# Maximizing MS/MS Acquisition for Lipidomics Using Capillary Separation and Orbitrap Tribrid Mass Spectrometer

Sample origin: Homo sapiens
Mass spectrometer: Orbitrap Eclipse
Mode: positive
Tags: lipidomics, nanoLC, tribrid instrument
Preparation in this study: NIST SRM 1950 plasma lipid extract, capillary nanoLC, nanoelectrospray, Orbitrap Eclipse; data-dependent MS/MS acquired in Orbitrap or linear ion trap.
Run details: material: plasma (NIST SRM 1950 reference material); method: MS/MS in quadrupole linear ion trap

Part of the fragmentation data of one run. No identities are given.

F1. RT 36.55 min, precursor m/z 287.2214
68.998 87
97.033 31
99.010 100
108.981 34
110.985 92
135.002 28
149.049 32
161.003 37
213.124 33
269.239 37

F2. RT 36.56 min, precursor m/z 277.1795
56.916 62
57.903 28
60.050 45
157.012 19
194.094 19
218.150 26
221.056 30
222.121 58
235.171 28
236.124 100

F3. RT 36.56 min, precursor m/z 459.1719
149.048 35
159.027 90
166.929 41
220.987 48
225.064 47
239.066 46
239.993 58
299.193 33
300.016 55
383.252 100

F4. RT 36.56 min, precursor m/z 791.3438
86.047 6
184.062 100
264.283 3
314.241 15
315.305 28
315.820 5
609.427 4
651.630 5
733.588 4
775.446 11

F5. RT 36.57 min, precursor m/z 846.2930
167.138 20
184.057 67
221.183 64
225.077 89
239.207 100
286.284 69
295.052 53
299.108 51
355.084 18
369.002 28

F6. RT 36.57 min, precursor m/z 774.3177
184.051 70
385.074 54
468.829 63
511.012 100
514.763 55
542.942 59
578.926 59
593.570 95
715.999 62
717.536 60

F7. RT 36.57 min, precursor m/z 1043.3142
356.718 40
384.789 48
426.816 63
468.782 35
483.665 20
510.776 22
525.975 48
551.997 27
553.006 100
584.983 34

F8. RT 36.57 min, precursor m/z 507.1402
123.089 100
124.056 34
353.790 16
381.781 43
382.156 17
411.879 10
423.985 17
454.659 13
465.892 12
490.487 12

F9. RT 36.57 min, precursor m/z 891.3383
105.005 26
147.086 29
461.133 31
545.716 32
578.551 39
591.117 27
592.548 30
623.583 59
747.579 53
806.646 100

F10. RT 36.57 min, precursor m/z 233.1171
56.968 100
59.001 27
69.001 27
107.071 28
135.096 28
163.032 24
175.095 36
177.152 43
191.174 29
215.074 55

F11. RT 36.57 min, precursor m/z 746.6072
83.081 3
104.056 3
125.073 3
146.906 5
184.066 100
185.060 16
286.269 7
287.335 8
606.503 3
623.649 14

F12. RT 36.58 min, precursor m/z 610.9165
221.060 15
238.984 17
285.051 17
285.970 21
355.080 77
356.075 100
384.788 21
426.811 24
468.850 14
510.926 33

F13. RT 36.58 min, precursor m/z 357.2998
56.984 24
69.040 32
73.042 82
91.028 78
93.011 24
109.142 28
135.121 29
283.109 36
287.092 100
339.235 28

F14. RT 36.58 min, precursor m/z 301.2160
56.977 62
113.083 78
123.004 53
133.139 99
149.021 55
203.203 56
241.908 55
254.874 86
255.271 60
283.078 100

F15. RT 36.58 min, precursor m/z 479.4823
56.944 14
85.120 14
88.113 28
95.109 18
142.022 100
219.161 19
240.056 15
241.049 18
285.131 15
372.134 16

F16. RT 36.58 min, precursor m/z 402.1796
99.046 88
149.007 38
221.119 50
222.029 50
225.071 91
226.004 100
239.076 57
240.028 73
296.176 92
300.015 42

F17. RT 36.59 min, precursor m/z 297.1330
54.907 35
56.935 34
72.966 27
81.088 28
83.113 23
91.075 31
225.053 34
226.074 18
227.045 100
282.950 25

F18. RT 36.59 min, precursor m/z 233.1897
57.003 100
58.979 40
69.011 25
105.002 29
121.040 27
135.063 24
163.038 46
177.081 47
191.049 36
215.169 39

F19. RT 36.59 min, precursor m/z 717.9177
184.121 61
386.809 91
428.749 100
443.776 51
470.807 77
485.802 52
512.908 95
516.762 40
580.873 48
608.033 66

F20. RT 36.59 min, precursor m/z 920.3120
148.991 21
166.874 19
221.180 41
224.987 86
239.108 100
284.836 13
295.011 21
298.887 43
369.052 16
776.688 13

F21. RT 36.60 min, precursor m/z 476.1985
142.010 100
148.965 35
222.145 33
226.096 30
239.051 31
241.037 34
296.139 31
300.108 32
302.077 40
372.097 46

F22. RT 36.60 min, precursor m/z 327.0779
56.990 6
72.958 7
91.017 7
98.954 22
153.979 8
220.941 42
221.252 37
225.072 35
226.880 7
239.070 100

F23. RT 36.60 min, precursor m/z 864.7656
81.068 10
95.070 9
123.033 8
184.006 38
551.464 26
565.557 66
577.558 44
591.554 100
792.916 7
805.635 8

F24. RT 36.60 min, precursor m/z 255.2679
57.003 100
69.096 48
83.028 50
85.030 45
95.100 39
97.085 30
98.969 35
109.036 31
199.070 63
237.195 35

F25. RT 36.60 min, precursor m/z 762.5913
86.063 3
184.100 100
185.088 27
186.041 11
762.583 9

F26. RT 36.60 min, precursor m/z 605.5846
71.068 5
83.071 6
85.090 6
94.994 10
264.304 6
265.327 5
299.246 81
346.415 100
570.605 73
587.515 4

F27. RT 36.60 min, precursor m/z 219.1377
54.913 12
83.035 7
83.986 6
100.085 100
101.072 12
111.102 19
112.103 18
155.040 11
156.096 30
174.049 21

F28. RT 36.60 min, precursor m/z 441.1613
69.067 4
95.089 5
99.066 100
159.057 13
315.125 5
352.052 37
356.832 18
381.270 11
385.183 6
398.785 7

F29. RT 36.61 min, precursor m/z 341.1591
54.921 16
56.964 18
71.100 10
72.954 50
81.092 7
85.089 7
91.063 49
99.052 100
324.754 8
325.069 10

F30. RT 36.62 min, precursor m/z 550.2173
222.103 7
239.181 11
240.035 8
241.038 9
356.781 25
384.761 100
426.770 70
468.895 40
497.271 10
510.937 15

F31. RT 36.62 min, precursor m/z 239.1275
57.006 57
73.037 23
89.044 35
90.987 60
95.077 32
105.058 46
123.042 24
133.033 23
163.011 22
221.047 100

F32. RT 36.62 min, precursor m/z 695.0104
148.957 22
166.987 20
221.087 69
225.039 77
239.077 100
280.993 13
295.145 76
299.021 60
369.159 44
555.980 13

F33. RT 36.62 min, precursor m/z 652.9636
385.668 16
427.672 27
442.740 20
469.817 49
484.767 17
512.004 69
526.846 38
554.007 100
585.887 28
635.846 22

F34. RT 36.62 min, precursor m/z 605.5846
70.973 9
109.058 9
264.216 11
265.249 10
299.279 56
300.317 58
346.299 63
347.378 58
565.014 9
571.586 100

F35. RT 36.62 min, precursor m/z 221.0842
56.957 7
73.050 15
74.974 7
91.100 16
93.095 8
135.075 6
139.026 5
148.957 100
177.033 7
208.896 7

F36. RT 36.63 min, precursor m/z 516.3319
81.071 5
84.928 11
102.139 100
119.055 27
285.178 6
327.327 16
355.331 27
403.306 4
457.235 4
498.591 4

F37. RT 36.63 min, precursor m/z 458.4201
74.089 15
109.098 32
127.082 100
153.045 35
180.950 64
185.084 17
199.168 30
202.998 91
291.091 14
308.300 93

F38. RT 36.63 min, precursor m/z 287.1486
56.939 31
80.981 28
97.111 25
99.031 100
111.125 57
117.096 25
149.032 31
161.035 35
245.163 26
269.158 45

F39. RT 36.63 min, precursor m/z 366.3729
68.992 54
70.975 40
82.963 60
88.070 42
97.098 47
100.957 100
111.080 33
134.998 32
331.283 64
349.295 57

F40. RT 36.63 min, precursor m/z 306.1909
54.973 16
70.972 13
72.882 12
88.066 16
99.021 100
106.940 8
111.013 11
113.038 18
164.176 8
173.072 7

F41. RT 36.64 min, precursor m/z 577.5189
71.027 6
81.025 10
83.045 10
95.025 17
97.097 9
109.080 8
135.161 7
239.295 6
265.323 6
577.514 100

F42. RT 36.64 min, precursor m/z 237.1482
54.983 48
56.950 80
58.980 91
69.083 52
81.057 68
95.021 100
109.044 63
111.097 51
163.022 52
220.008 83

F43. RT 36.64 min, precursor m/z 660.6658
264.217 22
278.317 100
296.155 11
382.753 9
410.750 23
452.872 17
494.843 24
509.905 27
536.948 33
618.888 28

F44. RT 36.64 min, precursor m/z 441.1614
59.006 38
99.100 100
100.095 45
102.032 35
352.869 31
353.174 32
357.405 35
371.396 66
371.821 60
372.191 34

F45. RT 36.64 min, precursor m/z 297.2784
54.895 36
56.965 41
69.051 23
72.984 33
81.009 35
91.028 27
97.062 26
225.045 34
226.922 100
282.940 26

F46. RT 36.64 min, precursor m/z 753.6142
86.034 4
183.971 100
185.006 27
185.976 11
570.582 8

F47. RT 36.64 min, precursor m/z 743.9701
184.089 39
412.742 45
455.058 22
470.053 26
496.783 57
511.829 100
526.013 17
538.856 94
578.840 28
620.833 98

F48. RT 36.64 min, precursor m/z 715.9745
384.779 89
426.820 97
441.853 52
468.725 66
483.875 42
510.849 100
514.882 35
542.843 41
578.999 65
606.058 58

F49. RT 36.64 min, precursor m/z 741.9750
184.090 24
410.796 49
483.006 22
494.957 34
509.961 78
536.981 95
576.871 26
618.910 63
619.340 22
741.982 100

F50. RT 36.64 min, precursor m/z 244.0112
54.973 72
72.987 26
83.104 100
112.009 4
131.959 3
141.018 6
159.890 17
188.070 4
216.018 12
226.168 8

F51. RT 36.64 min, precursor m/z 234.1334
44.901 16
55.014 12
56.993 12
82.964 15
89.085 13
111.061 69
147.131 13
154.955 78
173.050 100
217.143 85

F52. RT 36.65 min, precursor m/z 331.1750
55.065 9
57.036 15
81.051 9
91.118 12
95.106 11
98.967 100
107.971 15
109.005 9
228.960 13
271.240 10

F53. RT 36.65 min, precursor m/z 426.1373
71.045 6
100.987 17
228.948 72
270.986 56
288.883 6
348.883 9
355.782 100
383.749 16
384.291 11
408.469 9

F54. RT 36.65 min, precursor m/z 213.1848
54.938 65
57.049 80
69.000 100
83.049 49
97.097 37
98.996 59
141.049 42
156.851 36
171.067 41
195.124 34

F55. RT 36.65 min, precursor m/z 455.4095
71.027 16
83.083 8
149.131 13
167.090 14
184.151 7
202.010 7
212.994 14
231.129 100
355.678 8
437.356 9

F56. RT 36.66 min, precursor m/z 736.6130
184.045 100
185.010 31
186.021 17
196.984 17
228.992 72
449.351 65
465.300 21
551.395 20
552.890 17
607.306 37

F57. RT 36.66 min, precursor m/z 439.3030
57.025 11
83.079 3
95.037 4
102.098 10
109.116 4
121.051 3
327.086 96
379.120 10
383.200 100
421.310 4

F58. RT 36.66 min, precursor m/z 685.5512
91.090 7
109.069 6
184.190 8
298.906 9
360.041 16
412.089 6
428.970 6
430.106 6
570.619 100
667.699 8

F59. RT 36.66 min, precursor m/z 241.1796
54.979 66
56.960 100
68.971 99
83.001 52
92.981 49
95.068 59
96.963 59
111.043 51
121.111 48
223.020 90

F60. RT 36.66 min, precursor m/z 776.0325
384.975 27
426.814 58
468.794 57
483.910 33
510.949 100
514.853 62
542.860 78
578.942 59
606.031 46
716.034 60

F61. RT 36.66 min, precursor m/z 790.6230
86.121 4
124.927 3
184.014 100
185.087 23
186.053 13
731.565 8

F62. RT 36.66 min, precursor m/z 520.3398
85.973 5
104.117 71
158.965 6
184.112 100
264.236 11
282.316 4
298.977 5
383.429 5
502.340 20
520.345 52

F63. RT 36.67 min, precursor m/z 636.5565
264.305 24
268.291 100
337.249 32
339.233 32
368.286 31
384.697 9
400.918 11
470.807 11
601.583 19
618.736 77

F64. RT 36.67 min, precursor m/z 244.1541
54.996 91
56.940 7
73.026 27
83.017 100
114.021 6
159.967 23
188.035 9
198.049 6
215.891 16
226.128 14

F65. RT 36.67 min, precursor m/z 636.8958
269.249 34
339.228 22
368.291 25
369.383 24
401.825 24
429.900 55
471.950 39
512.904 28
513.898 49
619.724 100

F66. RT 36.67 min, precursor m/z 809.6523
86.080 6
146.966 6
184.006 100
185.032 14
604.563 2
626.582 21
750.618 12
809.652 14

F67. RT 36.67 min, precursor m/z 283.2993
54.908 11
57.001 5
68.988 3
83.097 3
88.052 39
142.016 100

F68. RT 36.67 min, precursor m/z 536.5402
69.035 26
97.063 19
149.014 31
166.915 28
219.116 17
222.912 28
223.242 22
298.951 100
358.979 29
410.929 21

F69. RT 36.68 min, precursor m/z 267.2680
56.969 100
68.997 16
95.036 28
97.052 16
101.046 18
109.082 29
123.129 32
149.100 19
151.037 20
249.124 20

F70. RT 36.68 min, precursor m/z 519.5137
68.969 13
83.093 12
97.062 23
109.058 11
149.133 11
159.052 81
159.999 27
205.081 26
381.292 20
382.312 100

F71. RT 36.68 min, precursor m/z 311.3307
56.949 17
68.999 11
73.048 21
91.063 16
109.123 6
221.071 85
225.032 45
226.977 8
238.988 100
293.239 5

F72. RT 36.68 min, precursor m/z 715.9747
385.763 87
426.939 53
427.727 74
469.816 75
484.833 43
511.822 100
515.746 44
543.938 48
579.908 95
606.904 65

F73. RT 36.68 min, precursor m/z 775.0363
184.132 8
314.231 50
315.320 100
383.695 9
425.908 10
467.840 14
509.853 21
513.951 14
541.976 10
715.017 9

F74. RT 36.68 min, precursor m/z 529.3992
85.092 3
86.012 6
102.060 11
184.128 100
257.986 2
346.272 2
511.447 17

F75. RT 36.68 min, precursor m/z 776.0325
387.088 23
428.769 39
470.802 60
485.718 30
512.002 24
512.888 100
516.815 64
544.923 62
580.919 19
717.888 49

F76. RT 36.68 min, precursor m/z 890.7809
81.010 15
95.121 12
111.051 8
279.140 23
577.553 100
591.518 83
603.518 14
617.565 71
622.472 16
805.591 14

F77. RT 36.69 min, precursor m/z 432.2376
68.973 4
83.014 3
98.938 4
111.089 3
119.043 100
129.157 4
133.049 3
135.050 35
147.176 3
167.005 3

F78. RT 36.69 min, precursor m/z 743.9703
184.024 38
185.167 10
286.271 100
414.874 4
471.869 9
498.936 5
513.731 10
540.948 17
580.925 6
622.886 17

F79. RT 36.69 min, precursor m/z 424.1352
57.042 9
89.109 21
99.016 100
133.046 10
239.217 8
352.086 8
354.033 13
381.906 15
389.181 7
406.739 7

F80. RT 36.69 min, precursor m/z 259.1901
95.041 58
111.075 75
121.054 52
123.034 100
129.137 86
133.016 57
163.126 49
175.209 91
216.977 56
241.173 74

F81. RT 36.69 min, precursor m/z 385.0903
73.024 12
99.076 12
149.024 15
221.088 29
225.064 82
227.009 12
239.090 35
295.081 14
299.103 17
356.806 100

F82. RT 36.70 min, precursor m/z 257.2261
57.017 33
69.042 18
71.068 17
95.059 17
108.029 14
183.108 14
201.189 17
211.193 14
215.011 14
257.225 100

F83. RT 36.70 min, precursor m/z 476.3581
148.998 56
167.035 48
221.032 94
225.080 99
239.016 100
281.033 20
295.108 68
299.023 81
369.113 80
381.322 31

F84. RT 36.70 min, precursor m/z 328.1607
57.054 13
73.068 9
84.974 8
91.062 9
99.009 17
221.100 83
225.004 41
233.949 8
239.088 100
310.184 9

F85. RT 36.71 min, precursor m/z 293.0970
57.043 9
71.080 5
83.078 5
101.039 55
108.999 5
123.047 100
149.045 17
197.092 15
237.237 5
275.252 7

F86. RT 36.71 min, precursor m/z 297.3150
54.915 30
57.027 56
68.979 27
70.969 27
73.030 26
81.071 28
90.996 29
97.113 30
226.977 100
282.959 23

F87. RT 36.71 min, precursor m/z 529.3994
102.132 9
103.115 7
104.132 82
105.111 16
181.889 5
184.072 100
185.007 27
369.389 25
512.430 33
513.511 9

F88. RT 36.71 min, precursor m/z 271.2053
54.953 69
57.002 100
69.046 48
95.027 77
130.052 49
135.029 49
142.080 93
147.000 88
229.014 54
252.993 54

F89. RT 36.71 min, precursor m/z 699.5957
70.978 50
104.993 100
148.991 44
221.172 58
221.935 42
224.957 63
239.143 78
240.035 45
298.843 36
299.870 36

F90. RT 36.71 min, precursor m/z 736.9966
229.086 69
384.802 49
426.658 75
441.751 56
449.315 100
468.968 87
510.779 89
538.224 33
619.838 68
658.871 70

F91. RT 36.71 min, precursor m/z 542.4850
69.039 42
81.043 100
95.074 37
107.025 34
118.963 33
121.041 63
147.074 65
161.113 47
203.042 59
243.173 37

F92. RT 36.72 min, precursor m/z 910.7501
184.081 55
306.078 29
306.741 9
413.291 10
599.521 61
599.918 14
601.198 11
601.526 100
601.982 8
642.647 8

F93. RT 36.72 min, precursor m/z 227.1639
54.944 100
57.054 7
69.086 7
72.983 17
83.029 52
95.120 5
100.096 11
107.075 6
121.061 6
209.120 7

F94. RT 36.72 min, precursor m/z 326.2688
57.047 41
58.961 100
70.984 29
85.052 20
88.082 50
89.008 31
121.120 49
165.085 18
183.063 43
242.020 61

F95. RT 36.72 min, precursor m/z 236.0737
55.909 12
56.932 32
57.954 10
76.922 11
95.056 44
104.103 12
140.989 54
179.118 10
180.139 28
219.074 100

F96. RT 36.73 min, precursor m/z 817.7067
86.050 3
184.054 100
185.097 21
186.042 10
758.624 8
817.696 13

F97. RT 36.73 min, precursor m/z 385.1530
149.004 24
167.063 29
221.186 28
223.117 26
224.931 79
225.911 22
226.976 100
241.086 39
297.117 30
358.936 27

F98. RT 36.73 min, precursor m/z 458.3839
109.131 15
127.149 100
153.118 12
181.092 33
185.184 19
199.033 23
203.171 46
308.303 80
315.247 16
412.216 14

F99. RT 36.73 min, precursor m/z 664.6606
440.201 14
456.820 18
495.316 40
496.376 100
513.834 21
540.902 22
551.369 16
552.388 80
608.415 47
622.935 23

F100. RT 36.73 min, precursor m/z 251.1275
56.898 13
58.991 100
95.021 11
99.008 20
120.101 7
135.057 5
148.987 28
153.009 9
209.123 5
233.087 14

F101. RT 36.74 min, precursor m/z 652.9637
444.770 16
471.778 32
486.805 19
504.905 26
514.045 56
517.686 16
528.844 41
531.787 17
555.906 100
587.826 26

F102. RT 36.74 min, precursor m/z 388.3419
57.046 16
71.087 25
72.968 10
100.995 29
110.999 73
129.095 100
147.033 61
284.858 14
354.941 27
388.342 23

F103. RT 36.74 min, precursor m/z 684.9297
72.960 30
221.066 18
239.015 19
240.068 19
354.959 40
355.990 44
359.015 82
359.953 100
429.049 49
430.083 77

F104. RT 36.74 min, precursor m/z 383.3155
57.043 21
81.102 12
83.058 8
85.100 10
95.099 14
97.089 9
196.907 13
213.062 18
327.065 100
355.979 11

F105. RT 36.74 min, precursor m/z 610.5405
239.134 16
281.113 12
285.119 18
299.005 24
311.268 23
313.216 40
337.265 22
339.393 14
355.102 100
575.527 59

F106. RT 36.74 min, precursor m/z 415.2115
73.024 4
74.031 6
90.990 6
110.993 5
119.018 100
120.072 63
129.044 5
202.125 4
345.854 8
398.261 4

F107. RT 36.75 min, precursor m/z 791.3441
86.042 2
184.027 100
185.124 3
264.272 5
609.460 3
651.573 4
733.556 9
775.378 12

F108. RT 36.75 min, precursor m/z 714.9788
355.684 43
383.656 88
398.762 56
425.845 99
440.810 53
467.820 61
497.440 46
509.945 100
513.689 47
577.885 60

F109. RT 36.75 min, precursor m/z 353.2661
69.016 48
81.015 66
82.995 56
95.090 66
97.083 84
99.058 100
100.069 51
123.066 83
293.096 45
335.143 44

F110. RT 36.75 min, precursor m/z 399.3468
57.001 67
88.114 86
165.084 32
221.174 43
249.223 73
267.152 99
277.129 92
356.768 100
358.726 60
372.428 36

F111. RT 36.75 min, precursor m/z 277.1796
56.968 28
58.069 25
60.036 52
190.122 31
202.998 26
219.185 31
221.151 62
222.228 46
236.149 100
261.205 32

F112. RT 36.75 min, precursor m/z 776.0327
271.097 49
430.084 43
471.757 55
513.866 100
566.858 43
567.718 34
582.056 61
609.094 81
654.683 34
718.963 42

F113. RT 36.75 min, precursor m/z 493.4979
69.050 48
71.056 100
83.109 36
85.084 37
95.066 40
97.023 66
102.136 37
149.169 69
162.978 47
237.210 64

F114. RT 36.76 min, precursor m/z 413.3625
56.970 39
71.004 56
86.974 29
102.073 55
110.944 51
129.069 31
147.089 30
189.057 28
301.199 100
357.714 70

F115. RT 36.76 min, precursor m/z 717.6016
184.077 100
386.708 16
467.440 22
470.806 16
485.848 19
495.839 16
512.920 19
517.422 20
593.673 33
607.969 28

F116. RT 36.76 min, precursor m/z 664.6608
266.237 10
284.326 21
316.348 5
368.433 4
369.451 12
515.851 4
542.654 6
553.367 3
630.517 5
648.728 100

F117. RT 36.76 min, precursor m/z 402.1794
99.064 100
100.013 38
171.045 33
221.066 33
222.032 38
225.058 52
226.065 74
238.933 27
240.040 51
296.160 60

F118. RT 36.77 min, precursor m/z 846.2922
149.128 26
184.104 62
221.166 81
224.919 63
239.067 100
286.139 41
295.155 36
298.868 38
299.174 40
369.127 37
